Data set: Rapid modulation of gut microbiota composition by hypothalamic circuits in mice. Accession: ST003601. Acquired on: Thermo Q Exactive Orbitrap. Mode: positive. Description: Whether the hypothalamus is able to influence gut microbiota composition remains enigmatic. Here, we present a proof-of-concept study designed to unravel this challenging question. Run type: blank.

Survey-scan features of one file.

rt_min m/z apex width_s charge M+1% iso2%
8.65 61.040 1.2e5 170 - - -
8.65 113.046 7.3e4 29 - - -
8.65 108.056 6.8e4 84 - - -
8.65 565.362 3.6e4 104 - - -
8.65 234.956 3.4e4 97 - - -
8.65 191.962 3.1e4 84 - - -
8.65 123.100 2.9e4 45 - - -
8.65 292.905 2.7e4 75 - - -
8.65 152.995 2.7e4 22 - - -
8.71 111.055 2.5e5 145 - - -
8.71 106.046 1.8e5 110 - - -
8.71 81.043 1.5e5 129 - - -
8.71 152.082 1.2e5 81 - - -
8.71 110.060 8.1e4 58 - - -
8.71 144.978 7.7e4 19 - - -
8.71 152.071 6.3e4 58 - - -
8.71 125.082 5.8e4 74 - - -
8.71 167.093 5.2e4 45 - - -
8.71 168.077 5.0e4 84 - - -
8.71 144.066 5.0e4 100 - - -
8.71 142.061 4.3e4 39 - - -
8.71 188.927 4.3e4 71 - - -
8.71 108.081 3.9e4 32 - - -
8.71 174.957 3.2e4 58 - - -
8.71 135.079 3.1e4 165 - - -
8.71 217.979 3.0e4 91 - - -
8.71 351.832 2.7e4 29 - - -
8.76 136.062 3.0e5 71 - - -
8.76 194.118 1.9e5 1218 - - -
8.76 132.065 1.1e5 135 - - -
8.76 128.071 9.0e4 90 - - -
8.76 162.076 8.4e4 29 - - -
8.76 137.082 5.6e4 55 - - -
8.76 145.061 4.9e4 81 - - -
8.76 415.848 4.2e4 65 - - -
8.76 347.895 3.8e4 13 - - -
8.76 319.888 3.3e4 45 - - -
8.76 210.124 3.2e4 29 - - -
8.76 153.077 3.1e4 62 - - -
8.76 186.087 2.9e4 22 - - -
8.76 172.133 2.8e4 22 - - -
8.76 127.061 2.7e4 26 - - -
8.76 191.999 2.7e4 19 - - -
8.81 138.066 1.3e5 81 - - -
8.81 153.066 7.3e4 141 - - -
8.81 188.958 5.1e4 58 - - -
8.81 138.077 4.5e4 26 - - -
8.81 195.088 3.9e4 39 - - -
8.81 184.003 3.8e4 42 - - -
8.81 169.061 3.2e4 29 - - -
8.81 139.998 2.8e4 23 - - -
8.87 189.087 5.5e4 16 - - -
8.87 81.026 3.8e4 48 - - -
8.97 83.040 1.9e5 52 - - -
8.97 88.059 2.5e4 120 - - -
9.03 212.986 2.9e4 52 - - -
9.14 209.139 2.1e4 13 - - -
9.19 91.095 4.2e4 20 - - -
9.24 112.050 1.8e5 10 - - -
9.24 139.998 2.8e4 26 - - -
9.24 299.912 2.5e4 68 - - -
9.35 97.063 4.9e4 42 - - -
9.35 238.027 3.3e4 91 - - -
9.35 249.844 3.0e4 26 - - -
9.35 312.853 2.9e4 26 - - -
9.35 247.847 2.8e4 23 - - -
9.35 96.922 2.7e4 62 - - -
9.35 112.039 2.5e4 36 - - -
9.35 102.074 2.1e4 20 - - -
9.35 196.996 2.0e4 42 - - -
9.35 140.071 1.9e4 29 - - -
9.35 196.004 1.8e4 26 - - -
9.35 145.029 1.6e4 16 - - -
9.41 127.061 5.3e4 29 - - -
9.41 652.410 3.4e4 107 - - -
9.41 126.128 2.6e4 36 - - -
9.41 150.066 2.5e4 13 - - -
9.46 116.093 9.3e4 45 - - -
9.46 195.993 4.4e4 58 - - -
9.46 149.071 3.9e4 75 - - -
9.46 437.235 3.9e4 120 - - -
9.46 101.073 3.3e4 110 - - -
9.46 142.939 2.8e4 26 - - -
9.46 94.065 2.6e4 39 - - -
9.46 165.925 2.2e4 23 - - -
9.51 207.159 1.9e4 20 - - -
9.57 136.097 2.7e5 10 - - -
9.57 126.077 2.6e5 13 - - -
9.57 148.097 1.2e5 45 - - -
9.57 190.957 5.2e4 55 - - -
9.57 111.066 4.5e4 29 - - -
9.57 182.979 4.4e4 29 - - -
9.57 171.993 3.3e4 58 - - -
9.57 215.125 3.3e4 39 - - -
9.57 226.074 3.1e4 68 - - -
9.57 163.071 3.0e4 19 - - -
9.57 194.102 2.7e4 23 - - -
9.57 160.133 2.6e4 29 - - -
9.57 115.075 2.2e4 23 - - -
9.57 152.995 2.1e4 32 - - -
